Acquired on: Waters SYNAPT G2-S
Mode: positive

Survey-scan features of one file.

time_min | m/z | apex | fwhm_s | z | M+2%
8.88 | 108.067 | 1.8e2 | 68 | - | -
8.94 | 550.426 | 1.3e3 | 25 | 1 | -
8.94 | 226.158 | 4.9e2 | 76 | - | -
8.94 | 271.163 | 2.9e2 | 23 | - | -
8.94 | 279.155 | 2.7e2 | 48 | - | -
8.94 | 132.055 | 2.5e2 | 28 | - | -
9.01 | 327.248 | 2.2e3 | 16 | - | -
9.01 | 291.227 | 1.8e3 | 20 | 1 | -
9.01 | 207.109 | 7.5e2 | 107 | - | -
9.01 | 163.098 | 3.8e2 | 44 | - | -
9.01 | 259.164 | 2.1e2 | 49 | - | -
9.07 | 363.247 | 1.2e3 | 16 | - | -
9.07 | 619.432 | 9.0e2 | 12 | - | -
9.07 | 282.277 | 8.7e2 | 13 | - | -
9.07 | 134.069 | 3.0e2 | 72 | - | -
9.15 | 321.238 | 8.0e2 | 41 | - | -
9.15 | 343.219 | 7.2e2 | 32 | - | -
9.15 | 311.216 | 6.6e2 | 40 | - | -
9.15 | 220.110 | 5.8e2 | 64 | - | -
9.15 | 235.204 | 4.2e2 | 41 | - | -
9.15 | 351.249 | 3.8e2 | 112 | - | -
9.15 | 273.130 | 2.5e2 | 44 | - | -
9.15 | 373.221 | 2.4e2 | 40 | - | -
9.21 | 399.212 | 9.6e2 | 32 | - | -
9.21 | 307.221 | 8.9e2 | 23 | - | -
9.21 | 282.219 | 7.3e2 | 100 | - | -
9.21 | 156.041 | 6.1e2 | 64 | - | -
9.21 | 536.160 | 5.1e2 | 28 | - | -
9.21 | 357.237 | 4.7e2 | 28 | - | -
9.21 | 329.190 | 4.6e2 | 41 | - | -
9.21 | 541.115 | 4.6e2 | 23 | - | -
9.21 | 575.407 | 4.4e2 | 40 | - | -
9.21 | 557.089 | 4.3e2 | 20 | - | -
9.21 | 164.929 | 3.7e2 | 68 | - | -
9.21 | 141.066 | 3.3e2 | 48 | - | -
9.21 | 290.072 | 3.1e2 | 56 | - | -
9.21 | 359.201 | 3.0e2 | 182 | - | -
9.27 | 473.339 | 1.5e3 | 23 | - | -
9.27 | 305.242 | 1.4e3 | 28 | - | -
9.27 | 242.846 | 7.3e2 | 44 | - | -
9.27 | 335.216 | 5.4e2 | 48 | - | -
9.27 | 331.209 | 4.9e2 | 64 | - | -
9.27 | 374.299 | 4.8e2 | 28 | - | -
9.27 | 251.124 | 4.1e2 | 119 | - | -
9.27 | 531.386 | 3.9e2 | 28 | - | -
9.27 | 427.206 | 3.8e2 | 36 | - | -
9.27 | 423.266 | 3.5e2 | 31 | - | -
9.27 | 181.094 | 3.3e2 | 76 | - | -
9.27 | 346.786 | 3.1e2 | 48 | - | -
9.27 | 221.075 | 2.8e2 | 79 | - | -
9.27 | 561.357 | 2.3e2 | 40 | - | -
9.27 | 556.856 | 2.3e2 | 72 | - | -
9.27 | 442.296 | 1.9e2 | 51 | - | -
9.27 | 150.976 | 1.8e2 | 79 | - | -
9.27 | 165.048 | 1.8e2 | 28 | - | -
9.35 | 429.314 | 1.2e3 | 20 | - | -
9.35 | 200.861 | 7.3e2 | 59 | - | -
9.35 | 622.464 | 4.4e2 | 33 | - | -
9.35 | 361.242 | 4.4e2 | 28 | - | -
9.35 | 149.082 | 3.8e2 | 144 | - | -
9.35 | 152.021 | 3.5e2 | 77 | - | -
9.35 | 310.832 | 3.5e2 | 79 | - | -
9.35 | 258.819 | 3.0e2 | 60 | - | -
9.35 | 329.243 | 2.9e2 | 28 | - | -
9.35 | 151.095 | 2.7e2 | 48 | - | -
9.35 | 153.065 | 2.4e2 | 36 | - | -
9.35 | 107.966 | 2.4e2 | 51 | - | -
9.35 | 263.122 | 2.2e2 | 79 | - | -
9.35 | 360.359 | 2.1e2 | 51 | - | -
9.35 | 158.029 | 2.0e2 | 131 | - | -
9.40 | 171.148 | 1.7e3 | 84 | 1 | -
9.40 | 301.073 | 1.7e3 | 139 | - | -
9.40 | 166.083 | 1.5e3 | 64 | - | -
9.40 | 427.240 | 1.4e3 | 16 | - | -
9.40 | 257.134 | 1.4e3 | 134 | 1 | -
9.40 | 414.266 | 7.9e2 | 53 | - | -
9.40 | 138.054 | 7.5e2 | 36 | - | -
9.40 | 355.243 | 7.3e2 | 21 | - | -
9.40 | 429.256 | 5.1e2 | 36 | - | -
9.40 | 164.117 | 4.5e2 | 52 | - | -
9.40 | 114.091 | 4.3e2 | 69 | - | -
9.40 | 305.155 | 4.3e2 | 59 | - | -
9.40 | 388.848 | 4.0e2 | 127 | - | -
9.40 | 361.144 | 3.8e2 | 95 | - | -
9.40 | 259.113 | 3.7e2 | 51 | - | -
9.40 | 225.108 | 3.6e2 | 68 | - | -
9.40 | 277.174 | 3.4e2 | 80 | - | -
9.40 | 195.121 | 3.3e2 | 124 | - | -
9.40 | 251.122 | 3.0e2 | 36 | - | -
9.40 | 178.132 | 2.7e2 | 97 | - | -
9.40 | 191.128 | 2.4e2 | 48 | - | -
9.40 | 244.843 | 2.4e2 | 40 | - | -
9.40 | 308.206 | 2.3e2 | 107 | - | -
9.40 | 291.192 | 1.8e2 | 23 | - | -
9.48 | 327.227 | 1.6e3 | 25 | - | -
9.48 | 373.229 | 1.5e3 | 13 | - | -
9.48 | 187.125 | 1.4e3 | 92 | 1 | -
9.48 | 144.981 | 1.1e3 | 142 | - | -
9.48 | 224.028 | 1.0e3 | 44 | - | -
9.48 | 114.065 | 1.0e3 | 71 | - | -
9.48 | 252.875 | 8.5e2 | 92 | - | -
9.48 | 319.257 | 7.6e2 | 16 | - | -
9.48 | 236.166 | 7.4e2 | 89 | - | -
9.48 | 285.201 | 5.5e2 | 51 | - | -
9.48 | 221.114 | 4.6e2 | 53 | - | -
9.48 | 185.886 | 4.0e2 | 36 | - | -
9.48 | 178.121 | 4.0e2 | 87 | - | -
9.48 | 289.175 | 3.0e2 | 69 | - | -
9.48 | 104.070 | 2.8e2 | 115 | - | -
9.48 | 139.098 | 2.8e2 | 36 | - | -
9.48 | 190.133 | 2.8e2 | 56 | - | -
9.48 | 265.140 | 2.6e2 | 35 | - | -
9.48 | 338.338 | 2.5e2 | 56 | - | -
9.48 | 307.150 | 2.4e2 | 72 | - | -
9.48 | 381.105 | 2.3e2 | 44 | - | -
9.48 | 153.101 | 2.1e2 | 44 | - | -
9.54 | 199.179 | 1.1e3 | 116 | - | -
9.54 | 443.330 | 1.1e3 | 31 | - | -
9.54 | 174.126 | 1.0e3 | 163 | - | -
9.54 | 339.248 | 1.0e3 | 20 | - | -
9.54 | 469.311 | 9.5e2 | 12 | - | -
9.54 | 252.874 | 9.3e2 | 64 | - | -
9.54 | 421.227 | 6.2e2 | 51 | - | -
9.54 | 136.047 | 5.9e2 | 28 | - | -
9.54 | 106.950 | 5.6e2 | 155 | - | -
9.54 | 137.070 | 4.7e2 | 128 | - | -
9.54 | 193.130 | 4.5e2 | 112 | - | -
9.54 | 241.176 | 4.5e2 | 56 | - | -
9.54 | 167.077 | 4.3e2 | 44 | - | -
9.54 | 128.952 | 4.1e2 | 31 | - | -
9.54 | 261.144 | 4.1e2 | 104 | - | -
9.54 | 427.298 | 3.7e2 | 23 | - | -
9.54 | 136.021 | 3.4e2 | 130 | - | -
9.54 | 161.017 | 3.2e2 | 139 | - | -
9.54 | 103.075 | 3.2e2 | 56 | - | -
9.54 | 325.192 | 2.9e2 | 23 | - | -
9.54 | 287.145 | 2.9e2 | 87 | - | -
9.54 | 175.097 | 2.6e2 | 48 | - | -
9.54 | 295.148 | 2.6e2 | 25 | - | -
9.54 | 136.086 | 2.5e2 | 83 | - | -
9.54 | 457.265 | 2.5e2 | 36 | - | -
9.54 | 582.860 | 2.5e2 | 28 | - | -
9.54 | 249.146 | 2.4e2 | 28 | - | -
9.54 | 249.180 | 2.3e2 | 87 | - | -
9.54 | 488.358 | 2.0e2 | 28 | - | -
9.54 | 152.081 | 1.8e2 | 33 | - | -
9.54 | 391.281 | 1.7e2 | 40 | - | -
9.62 | 315.175 | 7.8e2 | 84 | - | -
9.62 | 320.861 | 6.9e2 | 103 | - | -
9.62 | 258.277 | 4.8e2 | 48 | - | -
9.62 | 317.131 | 4.5e2 | 44 | - | -
9.62 | 227.125 | 4.5e2 | 84 | - | -
9.62 | 121.039 | 3.6e2 | 79 | - | -
9.62 | 289.124 | 3.3e2 | 64 | - | -
9.62 | 422.876 | 3.0e2 | 36 | - | -
9.62 | 325.233 | 2.8e2 | 20 | - | -
9.62 | 180.101 | 2.7e2 | 95 | - | -
9.62 | 210.084 | 2.4e2 | 64 | - | -
9.62 | 214.253 | 1.7e2 | 20 | - | -
9.68 | 261.129 | 1.2e3 | 84 | - | -
9.68 | 243.118 | 1.2e3 | 51 | - | -
9.68 | 213.144 | 1.0e3 | 261 | - | -
9.68 | 357.200 | 9.3e2 | 12 | - | -
9.68 | 271.186 | 8.7e2 | 202 | 1 | -
9.68 | 230.247 | 6.9e2 | 147 | - | -
9.68 | 317.119 | 5.9e2 | 64 | - | -
9.68 | 317.134 | 5.1e2 | 128 | - | -
9.68 | 130.065 | 5.0e2 | 83 | - | -
9.68 | 145.104 | 4.6e2 | 40 | - | -
9.68 | 182.056 | 4.3e2 | 99 | - | -
9.68 | 125.070 | 4.2e2 | 51 | - | -
9.68 | 151.086 | 3.5e2 | 44 | - | -
9.68 | 174.936 | 3.4e2 | 119 | - | -
9.68 | 299.182 | 2.9e2 | 16 | - | -
9.68 | 153.112 | 2.8e2 | 151 | - | -
9.68 | 271.112 | 2.7e2 | 166 | - | -
9.68 | 166.107 | 2.2e2 | 24 | - | -
9.68 | 279.155 | 2.2e2 | 39 | - | -
9.68 | 517.333 | 2.1e2 | 41 | - | -
9.68 | 770.843 | 2.1e2 | 122 | - | -
9.73 | 353.263 | 2.1e3 | 15 | - | -
9.73 | 250.176 | 2.0e3 | 16 | - | -
9.73 | 362.299 | 8.3e2 | 20 | - | -
9.73 | 301.160 | 8.2e2 | 87 | - | -
9.73 | 185.114 | 7.8e2 | 124 | - | -
9.73 | 266.171 | 6.8e2 | 15 | - | -
9.73 | 294.936 | 5.0e2 | 44 | - | -
9.73 | 302.077 | 4.5e2 | 128 | - | -
9.73 | 702.861 | 3.8e2 | 20 | - | -
9.73 | 253.138 | 3.4e2 | 52 | - | -
9.73 | 229.154 | 3.4e2 | 76 | - | -
9.73 | 304.297 | 3.0e2 | 36 | - | -
9.73 | 336.834 | 2.9e2 | 91 | - | -
9.73 | 180.112 | 2.5e2 | 84 | - | -
9.73 | 211.092 | 2.3e2 | 56 | - | -
9.73 | 178.158 | 2.0e2 | 36 | - | -
9.81 | 271.149 | 8.0e2 | 118 | - | -
9.81 | 136.111 | 6.6e2 | 80 | - | -
9.81 | 566.885 | 5.9e2 | 31 | - | -
9.81 | 343.127 | 5.0e2 | 20 | - | -
